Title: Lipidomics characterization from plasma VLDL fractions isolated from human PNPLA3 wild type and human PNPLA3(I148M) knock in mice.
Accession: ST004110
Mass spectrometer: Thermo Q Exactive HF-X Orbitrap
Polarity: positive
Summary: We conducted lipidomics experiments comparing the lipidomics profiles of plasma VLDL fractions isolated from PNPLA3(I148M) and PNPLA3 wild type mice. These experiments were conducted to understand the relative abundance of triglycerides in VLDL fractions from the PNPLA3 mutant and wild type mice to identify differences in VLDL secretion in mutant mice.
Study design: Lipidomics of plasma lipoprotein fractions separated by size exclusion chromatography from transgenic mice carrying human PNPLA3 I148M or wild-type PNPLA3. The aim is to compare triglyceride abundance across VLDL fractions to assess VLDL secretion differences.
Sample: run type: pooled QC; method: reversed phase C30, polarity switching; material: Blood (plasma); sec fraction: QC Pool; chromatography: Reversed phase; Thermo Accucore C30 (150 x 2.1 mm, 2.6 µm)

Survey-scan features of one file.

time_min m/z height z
12.28 265.0905 4.0e5 -
12.29 269.0643 6.1e5 -
12.29 556.5299 5.7e5 -
12.29 281.1217 4.9e5 -
12.29 761.6743 4.7e5 -
12.29 759.2218 4.3e5 -
12.29 208.1473 4.3e5 -
12.29 708.5731 4.0e5 -
12.29 227.1753 3.2e5 -
12.31 494.4758 6.5e5 -
12.31 688.5205 5.3e5 -
12.31 506.5126 4.8e5 -
12.31 350.2663 4.6e5 -
12.31 215.0789 3.8e5 -
12.31 268.1020 3.8e5 -
12.31 411.3508 3.7e5 -
12.32 720.6362 8.2e5 -
12.32 814.7148 7.6e5 -
12.32 725.6876 6.5e5 -
12.32 224.8463 5.7e5 -
12.32 353.1543 5.5e5 -
12.32 508.4909 4.9e5 -
12.32 738.2772 4.8e5 -
12.32 255.0851 4.7e5 -
12.32 230.2477 4.4e5 -
12.32 360.1799 3.6e5 -
12.32 254.1243 2.9e5 -
12.34 517.2565 5.6e5 -
12.34 376.3184 5.6e5 -
12.34 409.3125 5.4e5 -
12.34 282.2789 4.8e5 -
12.34 726.6114 4.8e5 -
12.34 639.5828 4.6e5 -
12.34 213.1960 3.9e5 -
12.34 207.1238 3.9e5 -
12.34 999.8700 3.3e5 -
12.35 1480.2009 9.5e5 1
12.35 792.5902 9.4e5 1
12.35 760.6699 9.3e5 -
12.35 268.1095 8.7e5 -
12.35 786.6838 6.9e5 -
12.35 890.5771 6.5e5 -
12.35 339.1386 6.4e5 -
12.35 360.3234 6.0e5 -
12.35 613.5193 5.7e5 -
12.35 763.5363 5.6e5 -
12.35 283.0799 5.0e5 -
12.35 595.5227 4.4e5 -
12.35 339.3448 3.7e5 -
12.35 269.1719 3.5e5 -
12.35 386.3777 3.5e5 -
12.35 664.6441 3.4e5 -
12.35 333.1876 3.4e5 -
12.35 270.2424 2.7e5 -
12.37 408.3082 1.1e6 -
12.37 666.6034 1.0e6 -
12.37 209.1011 8.3e5 -
12.37 741.5543 8.2e5 -
12.37 477.4779 7.9e5 -
12.37 786.5251 7.5e5 -
12.37 254.0939 7.3e5 -
12.37 395.3505 6.6e5 -
12.37 615.4871 5.8e5 -
12.37 299.2578 5.7e5 -
12.37 780.5111 5.2e5 -
12.37 285.1668 4.6e5 -
12.37 815.7157 4.6e5 -
12.37 319.1723 4.5e5 -
12.37 381.1493 4.4e5 -
12.37 231.1450 4.4e5 -
12.37 336.3256 4.3e5 -
12.37 323.2982 4.3e5 -
12.37 215.1137 4.2e5 -
12.37 475.4623 4.1e5 -
12.37 325.1612 3.7e5 -
12.38 1484.1141 5.6e5 -
12.38 1501.1422 5.0e5 -
12.38 281.1355 4.6e5 -
12.38 299.1823 4.5e5 -
12.38 1393.2280 3.9e5 -
12.38 561.5719 3.4e5 -
12.38 213.1095 2.9e5 -
12.38 734.5145 2.6e5 -
12.39 522.5076 9.7e5 -
12.39 406.3290 5.6e5 -
12.39 536.5229 4.1e5 -
12.39 551.2409 3.7e5 -
12.39 546.4878 3.6e5 -
12.39 747.6628 3.1e5 -
12.39 246.2426 3.1e5 -
12.41 221.1395 4.0e5 -
12.41 276.1189 3.8e5 -
12.41 288.2530 3.6e5 -
12.41 241.1656 3.6e5 -
12.41 214.0895 3.4e5 -
12.41 276.1065 3.0e5 -
12.41 700.6372 2.7e5 -
12.41 279.1810 2.6e5 -
12.41 285.2978 2.6e5 -
12.41 800.7262 2.5e5 -
